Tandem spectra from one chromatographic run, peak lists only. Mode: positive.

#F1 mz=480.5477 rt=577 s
Mass:
134.0032, 149.0250, 204.1179, 217.0347, 219.1215, 228.2684, 446.7763, 464.4908, 477.3306, 480.5493
Abund:
7, 8, 9, 7, 8, 8, 9, 8, 7, 100

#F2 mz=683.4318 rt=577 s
Mass:
149.0930, 226.9862, 287.1514, 317.0934, 413.2216, 424.9185, 545.1727, 616.6461, 663.8088, 683.4348
Abund:
7, 11, 9, 7, 7, 9, 7, 8, 9, 100

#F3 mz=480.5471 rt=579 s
Mass:
151.0948, 188.0981, 209.9366, 254.2858, 271.3158, 273.2698, 314.6774, 347.1614, 478.2745, 480.5481
Abund:
8, 7, 7, 7, 7, 6, 8, 7, 6, 100

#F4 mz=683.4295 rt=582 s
Mass:
125.0639, 226.9531, 277.1095, 288.9212, 414.7886, 469.9281, 473.2517, 613.3734, 617.8868, 683.4346
Abund:
10, 18, 11, 9, 9, 9, 9, 9, 11, 100

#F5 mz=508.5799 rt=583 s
Mass:
131.0796, 165.0159, 207.1202, 226.9503, 256.2989, 270.1795, 314.7482, 492.5517, 506.5473, 508.5809
Abund:
12, 11, 10, 11, 10, 10, 11, 10, 12, 100

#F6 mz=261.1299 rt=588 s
Mass:
127.1513, 129.9902, 133.1014, 159.1149, 187.0539, 221.0196, 259.0866, 259.1566, 259.2833, 261.1319
Abund:
4, 4, 5, 4, 4, 4, 6, 5, 4, 100

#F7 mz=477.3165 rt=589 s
Mass:
153.0926, 189.0545, 257.3063, 351.6999, 382.8158, 409.1973, 411.2249, 441.7711, 475.1386, 477.3201
Abund:
27, 28, 30, 29, 31, 30, 27, 51, 29, 100

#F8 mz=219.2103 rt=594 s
Mass:
117.9760, 133.9341, 135.1161, 149.1295, 149.1489, 179.1185, 190.1098, 191.1320, 193.9682, 217.1046
Abund:
6, 6, 5, 6, 6, 8, 8, 6, 8, 100

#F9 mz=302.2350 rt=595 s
Mass:
97.0643, 121.0988, 173.0811, 185.8883, 283.2633, 284.2665, 300.2275, 300.2930, 300.3517, 302.2392
Abund:
61, 62, 49, 95, 96, 100, 77, 56, 65, 92

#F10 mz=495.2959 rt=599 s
Mass:
120.9583, 158.9613, 217.1051, 226.9510, 227.9497, 270.3269, 437.2571, 455.3106, 492.5373, 495.3012
Abund:
10, 14, 8, 27, 8, 9, 8, 8, 13, 100

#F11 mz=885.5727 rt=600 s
Mass:
226.9508, 301.1429, 413.2659, 414.2698, 494.5656, 495.2991, 495.5728, 496.3016, 497.3058, 885.5748
Abund:
5, 7, 39, 17, 10, 100, 6, 60, 12, 10

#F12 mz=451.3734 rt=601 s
Mass:
284.2784, 329.1781, 411.1486, 413.2651, 413.4197, 414.2653, 414.3875, 431.3962, 448.2750, 451.3767
Abund:
6, 6, 5, 100, 5, 11, 8, 5, 5, 69

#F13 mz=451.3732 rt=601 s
Mass:
189.0163, 210.1135, 226.9471, 349.8252, 413.1931, 413.2654, 414.2665, 449.2468, 449.3536, 451.3760
Abund:
4, 5, 4, 5, 4, 56, 4, 5, 4, 100

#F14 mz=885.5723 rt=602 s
Mass:
158.9610, 175.1504, 226.9520, 413.2629, 494.5619, 495.2990, 495.5748, 496.3043, 819.7297, 883.5468
Abund:
10, 9, 22, 37, 13, 100, 15, 38, 9, 12

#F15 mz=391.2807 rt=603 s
Mass:
108.9612, 136.0731, 149.0234, 167.0374, 254.0605, 314.3491, 389.1787, 389.2565, 389.3377, 391.2817
Abund:
7, 8, 28, 19, 6, 7, 9, 7, 10, 100

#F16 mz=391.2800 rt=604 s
Mass:
120.9824, 149.0249, 167.0339, 200.1281, 226.9441, 245.7920, 279.1396, 349.2777, 389.3467, 391.2827
Abund:
7, 8, 6, 6, 6, 7, 6, 6, 6, 100

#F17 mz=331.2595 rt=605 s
Mass:
165.1640, 202.8741, 256.7799, 265.9703, 291.1548, 292.8995, 329.0890, 329.1501, 329.1854, 331.2617
Abund:
6, 9, 8, 7, 6, 8, 11, 15, 9, 100

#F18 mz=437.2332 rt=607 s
Mass:
180.9985, 267.1423, 320.8608, 354.1904, 369.2242, 371.1848, 418.7542, 435.1566, 435.2267, 437.2350
Abund:
7, 7, 12, 6, 6, 7, 6, 6, 10, 100

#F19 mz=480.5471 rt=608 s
Mass:
206.9626, 226.9522, 331.1962, 345.9056, 411.1165, 413.2595, 441.4665, 442.3049, 477.7830, 480.5509
Abund:
4, 6, 4, 7, 3, 5, 4, 3, 3, 100

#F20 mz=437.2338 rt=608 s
Mass:
119.9754, 158.9922, 185.8883, 251.8986, 252.8851, 268.1551, 320.8506, 371.1428, 434.2949, 437.2353
Abund:
8, 9, 12, 10, 9, 9, 9, 9, 14, 100

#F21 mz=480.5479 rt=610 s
Mass:
124.9749, 204.0951, 209.0408, 222.1131, 236.0127, 289.6966, 296.7820, 446.2758, 477.2784, 480.5494
Abund:
4, 5, 5, 5, 5, 5, 4, 5, 7, 100

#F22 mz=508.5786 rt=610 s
Mass:
226.9500, 245.0969, 303.9044, 306.9050, 317.1218, 373.8239, 441.2699, 478.2224, 492.5543, 508.5792
Abund:
12, 7, 9, 10, 8, 8, 8, 10, 7, 100

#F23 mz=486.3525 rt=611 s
Mass:
158.9669, 175.0608, 226.9459, 287.1613, 337.1370, 396.3762, 483.2661, 483.3653, 484.3784, 486.3549
Abund:
7, 7, 6, 6, 6, 7, 14, 7, 8, 100

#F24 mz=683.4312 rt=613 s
Mass:
135.1135, 275.9509, 334.1251, 362.9331, 377.0009, 444.8679, 614.3887, 680.4418, 681.4870, 683.4308
Abund:
8, 7, 8, 9, 8, 9, 8, 12, 8, 100

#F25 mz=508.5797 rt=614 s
Mass:
198.9895, 226.9559, 292.7974, 427.2804, 437.2337, 439.2400, 464.0702, 503.2805, 506.5639, 508.5795
Abund:
6, 6, 6, 10, 9, 8, 6, 7, 7, 100

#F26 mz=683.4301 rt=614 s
Mass:
226.9523, 245.0967, 266.1477, 294.9434, 379.9243, 388.8481, 448.9071, 613.3524, 680.6403, 683.4318
Abund:
16, 10, 10, 11, 10, 10, 9, 15, 9, 100

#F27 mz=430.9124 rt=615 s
Mass:
158.9615, 226.9516, 227.9630, 228.0336, 252.8768, 415.2530, 428.2848, 429.1697, 429.2328, 429.3152
Abund:
10, 100, 7, 8, 9, 17, 13, 14, 12, 13

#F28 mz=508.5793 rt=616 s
Mass:
144.0762, 222.0268, 239.0861, 254.2856, 256.2539, 256.2980, 325.0814, 504.7593, 506.5643, 508.5793
Abund:
9, 12, 10, 10, 9, 21, 10, 9, 19, 100

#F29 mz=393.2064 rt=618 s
Mass:
158.9590, 167.0364, 203.1094, 226.9559, 249.2519, 265.9612, 279.0541, 358.2506, 391.1930, 393.2073
Abund:
4, 4, 4, 4, 5, 5, 5, 6, 9, 100

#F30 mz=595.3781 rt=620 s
Mass:
119.9621, 184.8862, 228.9512, 248.1282, 362.9256, 388.8525, 525.2832, 560.8365, 593.3882, 595.3804
Abund:
12, 11, 10, 12, 13, 10, 12, 10, 23, 100

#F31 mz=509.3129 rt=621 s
Mass:
90.9803, 111.8870, 254.2845, 372.1670, 374.8862, 500.6053, 506.5319, 507.3264, 507.8019, 509.3168
Abund:
12, 10, 9, 9, 9, 8, 11, 61, 16, 100

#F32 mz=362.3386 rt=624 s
Mass:
158.9618, 161.0186, 226.9518, 293.2061, 295.0561, 301.0450, 305.1531, 359.1667, 360.1291, 362.3391
Abund:
26, 5, 32, 5, 5, 4, 6, 5, 5, 100

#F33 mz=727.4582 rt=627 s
Mass:
158.9694, 253.8855, 428.2772, 593.8063, 594.8058, 611.7436, 685.4308, 725.4426, 725.4810, 727.4594
Abund:
13, 15, 10, 10, 12, 11, 10, 12, 13, 100

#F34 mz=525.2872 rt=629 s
Mass:
184.8923, 249.9096, 362.9189, 388.8482, 483.9372, 522.5961, 523.2755, 523.4198, 523.5969, 525.2905
Abund:
13, 9, 9, 16, 10, 58, 25, 13, 31, 100

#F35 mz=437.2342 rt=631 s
Mass:
119.0331, 184.8872, 252.8742, 253.8750, 282.3117, 320.8687, 357.1401, 418.5013, 435.2897, 437.2359
Abund:
9, 23, 7, 7, 7, 12, 7, 7, 7, 100

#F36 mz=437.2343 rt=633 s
Mass:
165.0183, 184.9126, 252.8737, 301.1813, 304.9709, 320.8628, 419.4671, 434.2810, 435.2283, 437.2368
Abund:
6, 6, 12, 8, 6, 6, 6, 7, 7, 100

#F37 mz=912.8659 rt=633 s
Mass:
226.9520, 264.2711, 362.9229, 441.2867, 494.5652, 495.3451, 495.5692, 496.5710, 605.8893, 909.5790
Abund:
15, 6, 8, 7, 100, 6, 33, 7, 6, 8

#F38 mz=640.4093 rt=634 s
Mass:
226.9530, 266.1513, 311.3033, 414.2015, 511.9218, 569.3064, 574.3318, 607.3950, 637.3173, 640.4106
Abund:
23, 17, 27, 16, 16, 19, 17, 18, 15, 100

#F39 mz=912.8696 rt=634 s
Mass:
226.9521, 226.9774, 262.8918, 265.9655, 268.9641, 362.9249, 441.3036, 494.5655, 495.5702, 646.8284
Abund:
8, 6, 6, 6, 8, 13, 7, 100, 32, 8

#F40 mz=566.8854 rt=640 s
Mass:
158.9633, 226.9507, 269.1238, 294.9366, 362.7479, 362.9242, 363.9226, 430.9148, 503.8838, 565.2244
Abund:
41, 100, 10, 25, 12, 74, 18, 26, 12, 11

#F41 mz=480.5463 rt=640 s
Mass:
197.9662, 201.0754, 263.8799, 263.9446, 366.9066, 375.2953, 441.2965, 442.3008, 478.3174, 480.5512
Abund:
11, 10, 10, 11, 10, 10, 70, 66, 20, 100

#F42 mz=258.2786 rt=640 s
Mass:
127.0863, 167.1395, 185.0128, 189.0821, 204.1463, 256.3085, 258.2816
Abund:
27, 22, 27, 23, 24, 17, 100

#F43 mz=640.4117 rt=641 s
Mass:
217.0787, 226.9502, 301.1779, 301.2076, 302.7120, 331.1165, 636.8998, 637.3810, 637.4675, 640.4091
Abund:
24, 27, 40, 25, 25, 26, 25, 45, 28, 100

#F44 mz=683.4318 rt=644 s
Mass:
158.9642, 200.1087, 226.9533, 311.9369, 322.2175, 362.9202, 469.9505, 680.4264, 681.9243, 683.4363
Abund:
9, 11, 20, 10, 10, 11, 9, 9, 10, 100

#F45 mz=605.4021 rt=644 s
Mass:
129.9889, 225.0764, 265.9686, 282.3182, 401.9411, 493.2773, 577.5461, 603.3710, 603.4026, 605.4072
Abund:
20, 15, 12, 16, 19, 16, 12, 13, 17, 100

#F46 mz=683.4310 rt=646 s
Mass:
202.1267, 226.9468, 331.1564, 380.1264, 385.2501, 613.2653, 649.4172, 680.3347, 681.4053, 683.4331
Abund:
6, 13, 6, 6, 7, 8, 7, 6, 10, 100

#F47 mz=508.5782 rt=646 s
Mass:
127.0348, 215.1215, 229.0720, 270.3071, 371.1649, 441.2982, 442.2964, 451.7838, 506.6038, 508.5797
Abund:
10, 8, 9, 9, 10, 22, 9, 10, 10, 100

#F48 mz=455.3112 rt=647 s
Mass:
175.0216, 184.8947, 298.3065, 319.1917, 320.8615, 329.1677, 413.2261, 453.2281, 453.3055, 455.3132
Abund:
5, 7, 4, 4, 8, 6, 4, 6, 6, 100

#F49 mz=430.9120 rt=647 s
Mass:
149.0231, 158.9631, 226.9502, 295.0807, 332.1933, 344.0723, 361.1730, 362.9242, 429.2852, 429.3210
Abund:
8, 31, 100, 7, 7, 7, 7, 15, 17, 22

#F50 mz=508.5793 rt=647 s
Mass:
111.0425, 270.3190, 306.8960, 407.2440, 441.3022, 442.3065, 443.3018, 506.2979, 506.5689, 508.5804
Abund:
9, 8, 8, 8, 11, 12, 10, 8, 10, 100

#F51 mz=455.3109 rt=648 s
Mass:
184.8947, 229.1293, 252.8746, 254.2892, 315.1615, 320.8671, 413.2582, 453.2118, 453.2958, 455.3146
Abund:
2, 2, 5, 3, 2, 4, 3, 3, 3, 100

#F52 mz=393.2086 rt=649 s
Mass:
158.9636, 159.9700, 178.1290, 226.9518, 256.9621, 257.1153, 351.1931, 390.2273, 391.2004, 393.2102
Abund:
13, 7, 7, 7, 7, 7, 6, 7, 7, 100

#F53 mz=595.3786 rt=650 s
Mass:
184.8880, 252.8708, 271.1386, 282.1447, 429.4182, 456.3083, 492.5378, 523.3179, 525.2872, 595.3795
Abund:
19, 9, 12, 9, 11, 9, 17, 10, 27, 100

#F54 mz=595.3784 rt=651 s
Mass:
158.9617, 226.9493, 338.1934, 362.9251, 456.3161, 525.2859, 526.2805, 547.3717, 563.3508, 595.3799
Abund:
15, 19, 14, 9, 11, 12, 8, 8, 8, 100

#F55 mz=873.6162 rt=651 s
Mass:
226.9490, 265.9631, 438.5016, 439.5019, 440.5127, 441.2941, 442.3017, 455.3114, 593.2731, 871.5661
Abund:
31, 21, 100, 47, 19, 87, 20, 64, 48, 21

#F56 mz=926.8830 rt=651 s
Mass:
158.9642, 226.9518, 388.8435, 430.9137, 494.5654, 495.5685, 496.5736, 787.8420, 922.0082, 923.0051
Abund:
8, 9, 8, 7, 100, 32, 16, 7, 8, 9

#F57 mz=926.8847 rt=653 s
Mass:
226.9504, 244.0224, 430.9134, 455.3035, 494.5613, 495.5690, 496.5635, 787.8286, 922.0217, 924.0172
Abund:
20, 7, 6, 7, 100, 39, 8, 8, 8, 7

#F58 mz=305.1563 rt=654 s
Mass:
144.0023, 170.9720, 236.9984, 237.0413, 302.1272, 303.0620, 303.1148, 303.1453, 303.1821, 305.1569
Abund:
4, 4, 3, 5, 4, 3, 4, 10, 2, 100

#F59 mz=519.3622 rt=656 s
Mass:
217.1083, 218.9214, 226.9535, 269.2711, 270.3109, 271.3096, 516.5228, 517.2196, 517.3774, 519.3655
Abund:
15, 12, 12, 13, 13, 12, 16, 19, 47, 100

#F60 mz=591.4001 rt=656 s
Mass:
184.8884, 391.2244, 392.2303, 420.2223, 432.3015, 433.3046, 448.2981, 455.3102, 476.2918, 591.4017
Abund:
26, 100, 47, 27, 41, 35, 24, 25, 30, 47

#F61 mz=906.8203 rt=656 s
Mass:
158.9623, 226.9511, 494.5594, 498.8998, 539.2668, 607.2699, 634.8657, 702.8610, 770.8495, 903.5664
Abund:
22, 100, 30, 22, 24, 27, 27, 26, 26, 36

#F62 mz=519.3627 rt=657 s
Mass:
165.0184, 270.3085, 350.1940, 455.3123, 468.4539, 477.3145, 485.3089, 516.5083, 517.3726, 519.3665
Abund:
7, 11, 8, 17, 8, 10, 7, 9, 31, 100

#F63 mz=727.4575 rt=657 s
Mass:
163.0912, 226.9549, 284.8223, 319.9350, 326.2526, 592.8153, 685.4426, 723.5306, 725.4598, 727.4598
Abund:
7, 13, 6, 7, 7, 7, 8, 9, 10, 100

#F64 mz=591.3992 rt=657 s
Mass:
142.0553, 142.9676, 184.8851, 320.8612, 448.2904, 525.2911, 553.4494, 589.3909, 589.4314, 591.3969
Abund:
29, 34, 100, 70, 40, 36, 34, 57, 33, 42

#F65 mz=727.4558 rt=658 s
Mass:
163.0810, 252.8679, 289.1450, 456.8382, 469.9332, 524.8259, 592.8272, 657.3655, 663.4271, 727.4606
Abund:
8, 6, 6, 11, 6, 7, 8, 8, 8, 100

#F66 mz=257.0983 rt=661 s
Mass:
82.9568, 120.9888, 135.0811, 173.1227, 187.0593, 189.0817, 227.1628, 239.1660, 255.2194, 257.0997
Abund:
7, 6, 7, 7, 8, 6, 7, 8, 7, 100

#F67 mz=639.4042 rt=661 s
Mass:
158.9643, 197.9743, 231.1063, 316.1828, 441.3068, 569.3072, 569.5185, 591.2980, 637.4141, 639.4044
Abund:
7, 7, 6, 7, 6, 29, 7, 13, 10, 100

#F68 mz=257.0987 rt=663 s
Mass:
120.9878, 162.8955, 191.0246, 204.1348, 213.1307, 239.1509, 254.7334, 255.0893, 255.1529, 257.0997
Abund:
9, 6, 6, 8, 5, 8, 6, 9, 8, 100

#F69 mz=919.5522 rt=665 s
Mass:
226.9514, 240.9057, 243.9456, 430.9045, 494.5662, 495.5780, 833.5699, 847.6002, 860.5299, 919.5543
Abund:
92, 37, 56, 43, 38, 40, 55, 38, 40, 100

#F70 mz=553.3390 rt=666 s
Mass:
441.2126, 442.2271, 497.2786, 498.2809, 499.2885, 550.6251, 551.3538, 551.6240, 551.8265, 553.3344
Abund:
8, 4, 100, 37, 6, 10, 29, 8, 6, 6

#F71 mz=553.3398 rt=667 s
Mass:
226.9524, 287.1479, 441.2212, 497.2808, 498.2805, 499.2856, 550.6271, 551.3531, 551.6390, 551.8362
Abund:
7, 9, 9, 100, 53, 12, 29, 70, 10, 7

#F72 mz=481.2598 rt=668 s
Mass:
184.2070, 204.1037, 256.3117, 321.2216, 337.1521, 411.2176, 413.2784, 441.2949, 478.7823, 481.2609
Abund:
6, 5, 7, 5, 5, 6, 6, 12, 5, 100

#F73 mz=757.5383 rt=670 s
Mass:
200.9621, 226.9532, 266.0175, 372.1803, 430.9138, 556.7710, 666.7950, 693.4656, 755.4547, 757.5396
Abund:
10, 15, 13, 11, 12, 14, 11, 11, 32, 100

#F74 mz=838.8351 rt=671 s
Mass:
158.9660, 226.9511, 227.9525, 362.9265, 430.9155, 566.8859, 634.8817, 702.8627, 771.4818, 772.4818
Abund:
26, 100, 16, 22, 31, 32, 29, 34, 26, 20

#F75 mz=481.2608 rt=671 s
Mass:
171.0081, 353.3478, 441.1314, 441.2963, 442.2954, 462.4969, 463.4185, 478.1741, 479.2438, 481.2628
Abund:
5, 5, 5, 44, 12, 6, 5, 5, 10, 100

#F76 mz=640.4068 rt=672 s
Mass:
129.9879, 197.9746, 261.1227, 438.2268, 569.3127, 607.3939, 637.3704, 637.5339, 638.5462, 640.4111
Abund:
25, 17, 17, 18, 22, 19, 23, 37, 18, 100

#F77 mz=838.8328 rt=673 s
Mass:
158.9631, 226.9527, 294.9405, 362.9279, 430.9153, 498.8876, 566.8902, 702.8655, 772.5085, 837.0876
Abund:
19, 100, 9, 41, 25, 12, 20, 15, 9, 9

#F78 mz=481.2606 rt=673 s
Mass:
158.9618, 176.0289, 242.2823, 268.7162, 271.1595, 441.2980, 442.3060, 464.3026, 478.3248, 481.2624
Abund:
8, 8, 14, 9, 9, 36, 17, 10, 8, 100

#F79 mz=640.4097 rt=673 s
Mass:
129.9905, 158.9698, 160.9709, 282.3258, 481.2657, 569.3204, 637.3989, 638.4031, 638.6396, 640.4184
Abund:
22, 14, 14, 16, 15, 26, 25, 17, 18, 100

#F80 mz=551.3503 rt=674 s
Mass:
121.1118, 124.1244, 150.1254, 275.1653, 481.2626, 503.2458, 548.3604, 548.5737, 549.3430, 549.4131
Abund:
45, 67, 68, 46, 100, 61, 47, 47, 79, 50

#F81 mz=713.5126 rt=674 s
Mass:
187.0598, 226.9485, 265.9635, 465.3883, 499.3912, 508.3889, 710.5970, 711.4326, 711.7156, 713.5183
Abund:
10, 19, 18, 11, 10, 10, 14, 43, 15, 100

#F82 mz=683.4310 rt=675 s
Mass:
158.9631, 222.0954, 226.9492, 556.8807, 613.3413, 669.1837, 681.4187, 681.4880, 681.5668, 683.4325
Abund:
10, 5, 7, 6, 5, 6, 6, 6, 8, 100

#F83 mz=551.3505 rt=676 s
Mass:
111.0445, 278.9915, 283.1758, 293.2101, 353.1764, 469.5017, 481.2629, 548.3550, 549.3402, 551.3528
Abund:
10, 9, 9, 11, 10, 10, 34, 10, 12, 100

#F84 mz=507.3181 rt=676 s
Mass:
304.9705, 437.2344, 441.2944, 464.8987, 469.3322, 470.3268, 504.5075, 504.8349, 505.3316, 505.4034
Abund:
46, 79, 80, 43, 100, 54, 47, 50, 97, 58

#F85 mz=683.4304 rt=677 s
Mass:
199.0907, 226.9486, 412.9992, 566.8817, 592.8656, 613.3416, 681.4593, 681.5042, 681.5666, 683.4330
Abund:
9, 17, 8, 10, 8, 15, 10, 9, 13, 100

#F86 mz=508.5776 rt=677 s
Mass:
199.0963, 240.2757, 254.2843, 437.2417, 438.2375, 441.3022, 467.5112, 469.3279, 506.5656, 508.5811
Abund:
16, 14, 21, 31, 33, 31, 15, 19, 17, 100

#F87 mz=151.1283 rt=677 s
Mass:
106.0639, 120.0800, 120.1171, 121.0862, 123.0688, 134.0949, 135.1031, 136.1003, 149.1100, 151.1278
Abund:
5, 5, 8, 8, 6, 33, 100, 12, 6, 8

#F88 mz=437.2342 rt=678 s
Mass:
158.9621, 233.9839, 283.3230, 312.3377, 320.8674, 321.8547, 337.1557, 371.1636, 435.2563, 437.2343
Abund:
8, 8, 8, 7, 9, 8, 7, 9, 8, 100

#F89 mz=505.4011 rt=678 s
Mass:
155.0667, 158.9621, 184.8890, 248.1412, 256.2975, 369.1595, 388.8558, 437.2346, 439.1446, 505.4026
Abund:
9, 11, 15, 9, 8, 10, 18, 42, 13, 100

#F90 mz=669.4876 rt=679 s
Mass:
158.9638, 226.9502, 265.9648, 283.2719, 303.1936, 362.9249, 431.9134, 666.4391, 667.4084, 669.4896
Abund:
16, 26, 13, 12, 11, 22, 16, 11, 16, 100

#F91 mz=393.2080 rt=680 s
Mass:
158.9636, 199.1664, 226.9497, 295.0392, 344.8512, 353.1012, 390.2427, 390.3777, 391.1938, 393.2082
Abund:
9, 5, 11, 5, 5, 6, 5, 4, 4, 100

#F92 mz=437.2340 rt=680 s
Mass:
189.8984, 252.8773, 301.1763, 304.9842, 346.9055, 369.1591, 435.1869, 435.2274, 435.2964, 437.2349
Abund:
7, 7, 13, 6, 8, 6, 8, 8, 11, 100

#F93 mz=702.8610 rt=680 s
Mass:
158.9635, 226.9514, 362.9269, 430.9143, 431.9185, 469.9308, 498.9002, 499.9051, 566.8878, 639.4172
Abund:
29, 100, 18, 77, 16, 12, 26, 17, 13, 15

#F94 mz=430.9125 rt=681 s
Mass:
158.9621, 184.8828, 205.0486, 226.9513, 266.0114, 302.1407, 415.2484, 429.2390, 429.2732, 429.3159
Abund:
19, 6, 6, 100, 7, 6, 5, 7, 7, 15

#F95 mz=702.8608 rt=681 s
Mass:
140.1521, 158.9643, 226.9518, 362.9254, 363.9287, 430.9123, 431.9105, 437.8855, 498.8987, 566.8849
Abund:
10, 49, 100, 16, 16, 74, 11, 10, 27, 14

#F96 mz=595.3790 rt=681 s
Mass:
271.0829, 362.9204, 458.9495, 511.2234, 525.2883, 539.5779, 550.5809, 592.3962, 592.7198, 595.3800
Abund:
9, 9, 12, 8, 27, 10, 8, 9, 8, 100

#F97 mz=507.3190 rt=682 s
Mass:
371.1886, 427.2846, 437.2382, 438.2283, 441.2952, 464.5193, 504.5101, 505.4296, 505.5151, 507.3257
Abund:
12, 11, 31, 13, 15, 12, 12, 14, 13, 100

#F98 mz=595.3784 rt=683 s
Mass:
158.9634, 226.9528, 252.8784, 362.9217, 525.2904, 526.2882, 593.2719, 593.4573, 593.5037, 595.3789
Abund:
13, 31, 9, 7, 12, 8, 9, 6, 12, 100

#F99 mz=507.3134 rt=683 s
Mass:
201.0751, 301.1773, 304.9700, 383.4040, 437.2360, 459.2083, 504.2942, 504.5043, 504.8286, 505.2972
Abund:
67, 76, 93, 60, 100, 65, 59, 89, 88, 85

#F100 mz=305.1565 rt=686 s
Mass:
91.0506, 104.1135, 121.0240, 158.9717, 224.0304, 302.1375, 303.1075, 303.1400, 305.1576
Abund:
3, 3, 3, 3, 5, 4, 8, 18, 100

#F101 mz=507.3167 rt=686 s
Mass:
133.0786, 256.2647, 298.3166, 437.2369, 438.2311, 441.3012, 504.8297, 505.3400, 505.5174, 507.3203
Abund:
10, 34, 11, 22, 11, 22, 12, 13, 17, 100

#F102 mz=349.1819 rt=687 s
Mass:
151.1022, 185.1103, 199.0570, 203.1295, 272.8917, 341.9305, 346.2684, 347.1332, 347.1673, 349.1830
Abund:
4, 4, 5, 5, 4, 4, 4, 6, 12, 100

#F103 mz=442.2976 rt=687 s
Mass:
155.0617, 164.9519, 318.0794, 353.2360, 369.2243, 406.2321, 430.7146, 439.2169, 439.5148, 442.3007
Abund:
19, 19, 23, 21, 20, 22, 21, 37, 48, 100

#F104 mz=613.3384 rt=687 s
Mass:
122.9871, 283.2704, 301.9957, 309.0995, 364.2049, 406.9545, 459.2555, 489.3720, 611.4753, 613.3386
Abund:
11, 12, 11, 11, 13, 10, 10, 11, 11, 100

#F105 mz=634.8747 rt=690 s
Mass:
158.9665, 226.9519, 265.9652, 362.9281, 430.9142, 431.9291, 498.8953, 566.8875, 618.4393, 633.3741
Abund:
32, 70, 14, 100, 93, 15, 19, 15, 12, 13

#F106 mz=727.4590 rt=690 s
Mass:
129.9894, 657.3636, 658.4111, 660.8063, 685.4348, 686.4305, 687.4453, 692.4532, 723.5391, 727.4574
Abund:
8, 10, 8, 10, 13, 17, 9, 8, 8, 100

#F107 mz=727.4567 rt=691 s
Mass:
226.9499, 305.1584, 456.8344, 503.5537, 592.8187, 642.3718, 685.4326, 686.4415, 725.5026, 727.4588
Abund:
18, 6, 7, 6, 8, 7, 12, 7, 7, 100

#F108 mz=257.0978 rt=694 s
Mass:
130.9795, 135.0792, 189.0934, 189.1645, 203.9448, 211.1256, 231.9702, 240.1620, 255.0581, 257.0992
Abund:
10, 7, 8, 9, 7, 9, 9, 7, 9, 100

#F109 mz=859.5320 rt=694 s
Mass:
129.9883, 178.9935, 226.9489, 226.9797, 404.9141, 442.2970, 607.4692, 855.7311, 857.5049, 859.5394
Abund:
13, 11, 39, 11, 12, 12, 15, 11, 22, 100

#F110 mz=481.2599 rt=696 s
Mass:
183.1069, 205.0837, 226.9537, 353.8730, 423.2186, 438.1075, 441.2964, 442.2947, 478.2853, 481.2620
Abund:
6, 23, 8, 7, 6, 7, 10, 6, 12, 100

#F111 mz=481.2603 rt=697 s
Mass:
233.1476, 259.2871, 265.9663, 267.8848, 281.0097, 337.1559, 437.2307, 438.2027, 441.2982, 481.2624
Abund:
10, 10, 10, 10, 11, 10, 12, 10, 17, 100

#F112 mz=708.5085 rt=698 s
Mass:
439.2033, 495.2653, 496.2691, 551.3275, 552.3298, 607.3912, 663.4535, 664.4568, 665.4589, 708.5110
Abund:
16, 61, 25, 31, 13, 12, 80, 42, 10, 100

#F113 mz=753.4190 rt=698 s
Mass:
94.0661, 226.9503, 265.9653, 362.9294, 683.4434, 685.4321, 686.4377, 687.4415, 751.5015, 753.4204
Abund:
17, 26, 20, 16, 11, 100, 63, 22, 10, 12

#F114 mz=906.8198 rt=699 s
Mass:
226.9515, 245.0993, 246.1029, 362.9262, 430.9160, 634.8727, 702.8510, 770.8423, 903.5544, 904.5770
Abund:
100, 36, 19, 30, 31, 38, 22, 18, 27, 23

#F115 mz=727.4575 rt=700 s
Mass:
685.4367, 686.4393, 687.4421, 727.4628
Abund:
100, 41, 10, 2

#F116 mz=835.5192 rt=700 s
Mass:
173.0788, 174.0838, 176.1404, 226.9527, 362.9278, 430.9123, 498.8958, 566.8908, 634.8801, 770.8506
Abund:
100, 9, 10, 44, 14, 10, 10, 15, 9, 9

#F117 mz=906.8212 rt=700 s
Mass:
226.9505, 227.9588, 245.0985, 294.9406, 362.9266, 625.2656, 631.2435, 634.8732, 770.8610, 903.5719
Abund:
100, 16, 46, 20, 16, 20, 20, 26, 30, 57

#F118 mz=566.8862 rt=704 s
Mass:
158.9632, 226.9525, 228.9276, 294.9390, 333.2133, 362.9247, 430.9140, 522.5551, 530.5220, 565.3290
Abund:
48, 100, 13, 44, 12, 70, 35, 17, 28, 19

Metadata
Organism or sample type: Cyanobacteria
Mass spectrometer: maXis
Preparation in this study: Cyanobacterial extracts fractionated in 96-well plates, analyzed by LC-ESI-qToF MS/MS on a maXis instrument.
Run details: method: LC-ESI-qToF MS/MS, maXis
Title: Cyanobacteria
